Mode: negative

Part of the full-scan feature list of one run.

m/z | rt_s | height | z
199.807 | 573 | 3.0e1 | -
117.928 | 573 | 2.1e1 | -
159.864 | 573 | 1.2e1 | -
155.862 | 573 | 7.1e0 | -
125.874 | 574 | 3.9e1 | -
395.244 | 574 | 1.5e1 | -
199.803 | 575 | 3.4e1 | -
339.204 | 576 | 2.4e1 | -
100.930 | 576 | 1.9e1 | -
157.869 | 577 | 6.6e0 | -
134.983 | 577 | 6.1e0 | -
195.811 | 578 | 5.1e1 | -
168.990 | 578 | 1.9e1 | -
118.993 | 578 | 7.1e0 | -
100.932 | 578 | 2.1e1 | -
157.863 | 578 | 8.1e0 | -
126.880 | 578 | 7.7e0 | -
161.865 | 579 | 1.8e1 | -
122.892 | 579 | 7.1e0 | -
168.987 | 580 | 1.5e1 | -
207.834 | 580 | 1.2e1 | -
368.973 | 580 | 5.7e1 | -
102.951 | 581 | 1.8e1 | -
218.982 | 581 | 6.1e0 | -
129.869 | 581 | 7.1e0 | -
122.900 | 581 | 6.1e0 | -
112.980 | 582 | 8.1e0 | -
162.841 | 582 | 5.9e1 | -
145.931 | 582 | 1.3e1 | -
127.872 | 583 | 3.2e1 | -
395.243 | 583 | 1.3e1 | -
103.918 | 583 | 1.1e1 | -
187.849 | 584 | 8.7e0 | -
118.997 | 584 | 8.1e0 | -
207.841 | 584 | 7.9e0 | -
368.979 | 585 | 5.0e1 | -
118.903 | 585 | 6.1e0 | -
138.874 | 585 | 1.5e1 | -
163.843 | 585 | 1.1e1 | -
134.883 | 586 | 3.0e1 | -
199.808 | 586 | 2.9e1 | -
176.829 | 586 | 1.1e1 | -
137.900 | 586 | 6.8e0 | -
172.832 | 587 | 5.2e1 | -
199.805 | 587 | 3.8e1 | -
117.931 | 587 | 1.8e1 | -
316.724 | 587 | 1.1e1 | -
188.841 | 587 | 8.1e0 | -
136.879 | 588 | 1.8e1 | -
146.937 | 589 | 1.4e1 | -
337.209 | 589 | 8.5e0 | -
164.837 | 591 | 1.8e1 | -
126.879 | 591 | 8.1e0 | -
102.948 | 592 | 2.0e1 | -
170.834 | 593 | 6.5e1 | -
405.277 | 593 | 2.2e1 | -
157.864 | 593 | 1.0e1 | -
314.744 | 593 | 8.1e0 | -
174.832 | 594 | 2.8e1 | -
162.839 | 595 | 6.8e1 | -
141.866 | 595 | 1.5e1 | -
531.280 | 595 | 1.7e1 | -
143.866 | 596 | 9.8e0 | -
138.870 | 597 | 1.3e1 | -
112.987 | 597 | 1.2e1 | -
145.929 | 597 | 7.1e0 | -
137.008 | 597 | 3.0e1 | -
206.977 | 597 | 8.1e0 | -
199.804 | 598 | 3.3e1 | -
117.928 | 598 | 2.0e1 | -
531.288 | 599 | 1.7e1 | -
101.942 | 599 | 1.1e1 | -
141.873 | 599 | 1.7e1 | -
339.195 | 601 | 1.8e1 | -
178.976 | 601 | 5.8e0 | -
176.829 | 601 | 1.4e1 | -
145.932 | 601 | 1.1e1 | -
100.932 | 602 | 1.7e1 | -
174.876 | 602 | 6.1e0 | -
485.277 | 603 | 3.4e1 | -
122.898 | 603 | 1.0e1 | -
178.865 | 603 | 7.1e0 | -
157.856 | 604 | 6.1e0 | -
199.809 | 604 | 3.3e1 | -
721.381 | 604 | 1.7e1 | -
201.808 | 604 | 8.1e0 | -
101.938 | 605 | 8.1e0 | -
102.911 | 605 | 7.1e0 | -
112.981 | 605 | 1.0e1 | -
531.273 | 606 | 2.1e1 | -
676.349 | 606 | 1.2e1 | -
406.269 | 606 | 7.1e0 | -
137.007 | 607 | 3.2e1 | -
160.842 | 607 | 6.0e1 | -
162.840 | 607 | 5.9e1 | -
103.925 | 607 | 1.1e1 | -
177.844 | 607 | 1.0e1 | -
122.896 | 607 | 8.1e0 | -
324.758 | 607 | 8.1e0 | -
531.281 | 608 | 2.0e1 | -
143.870 | 608 | 9.9e0 | -
141.869 | 608 | 1.8e1 | -
101.944 | 608 | 7.1e0 | -
174.826 | 609 | 2.9e1 | -
138.870 | 609 | 1.5e1 | -
721.370 | 609 | 1.8e1 | -
146.938 | 609 | 1.3e1 | -
180.860 | 610 | 1.0e1 | -
153.877 | 610 | 8.1e0 | -
112.987 | 610 | 8.1e0 | -
123.901 | 610 | 6.1e0 | -
459.218 | 610 | 6.0e0 | -
208.825 | 611 | 7.5e0 | -
316.722 | 612 | 8.1e0 | -
207.834 | 612 | 1.0e1 | -
711.343 | 612 | 8.1e0 | -
157.860 | 614 | 9.1e0 | -
136.875 | 614 | 2.2e1 | -
146.937 | 614 | 7.9e0 | -
172.834 | 615 | 5.1e1 | -
339.202 | 615 | 2.1e1 | -
114.935 | 615 | 1.2e1 | -
135.899 | 615 | 1.1e1 | -
265.143 | 615 | 8.1e0 | -
157.863 | 615 | 8.1e0 | -
182.863 | 615 | 9.1e0 | -
101.941 | 616 | 8.1e0 | -
129.863 | 616 | 1.0e1 | -
711.342 | 617 | 1.8e1 | -
143.859 | 617 | 9.7e0 | -
314.730 | 617 | 8.1e0 | -
118.994 | 617 | 6.1e0 | -
405.271 | 617 | 3.1e1 | -
102.949 | 617 | 2.2e1 | -
172.830 | 618 | 6.0e1 | -
199.805 | 618 | 4.1e1 | -
137.008 | 618 | 2.9e1 | -
138.866 | 618 | 1.2e1 | -
117.927 | 618 | 2.0e1 | -
316.737 | 618 | 9.1e0 | -
414.175 | 618 | 8.1e0 | -
151.877 | 618 | 7.1e0 | -
125.874 | 620 | 4.4e1 | -
337.207 | 620 | 1.1e1 | -
115.920 | 620 | 3.4e1 | -
178.977 | 620 | 6.4e0 | -
162.840 | 621 | 6.2e1 | -
675.364 | 621 | 3.6e1 | -
158.846 | 621 | 8.1e0 | -
102.947 | 621 | 2.0e1 | -
153.870 | 621 | 7.1e0 | -
195.812 | 622 | 6.6e1 | -
127.871 | 622 | 2.9e1 | -
164.836 | 622 | 2.5e1 | -
100.927 | 622 | 1.9e1 | -
146.941 | 622 | 8.8e0 | -
188.843 | 622 | 7.1e0 | -
137.008 | 622 | 3.3e1 | -
126.882 | 622 | 9.1e0 | -
406.272 | 622 | 8.1e0 | -
118.933 | 623 | 8.8e0 | -
330.973 | 623 | 6.1e0 | -
207.838 | 623 | 7.1e0 | -
173.870 | 623 | 6.1e0 | -
159.866 | 624 | 1.3e1 | -
112.985 | 624 | 8.1e0 | -
153.871 | 624 | 6.1e0 | -
195.810 | 625 | 5.6e1 | -
176.835 | 625 | 1.3e1 | -
199.802 | 625 | 3.8e1 | -
177.849 | 625 | 1.1e1 | -
101.939 | 626 | 8.1e0 | -
442.162 | 626 | 2.0e1 | -
162.986 | 626 | 1.2e1 | -
183.010 | 626 | 1.0e1 | -
249.149 | 627 | 1.6e1 | -
172.831 | 627 | 6.2e1 | -
127.874 | 627 | 2.7e1 | -
368.976 | 627 | 5.8e0 | -
129.873 | 628 | 7.3e0 | -
143.862 | 628 | 1.1e1 | -
118.928 | 628 | 7.1e0 | -
100.929 | 629 | 2.3e1 | -
721.367 | 629 | 1.1e1 | -
145.931 | 629 | 1.1e1 | -
485.280 | 630 | 1.2e1 | -
337.200 | 630 | 1.2e1 | -
160.843 | 631 | 6.4e1 | -
339.207 | 631 | 2.0e1 | -
141.870 | 631 | 2.0e1 | -
176.827 | 632 | 1.2e1 | -
135.893 | 632 | 7.3e0 | -
265.144 | 632 | 1.8e1 | -
178.978 | 633 | 9.1e0 | -
168.835 | 635 | 5.2e1 | -
177.844 | 635 | 1.1e1 | -
140.865 | 635 | 6.1e0 | -
164.840 | 635 | 1.9e1 | -
172.832 | 636 | 6.2e1 | -
442.167 | 636 | 2.0e1 | -
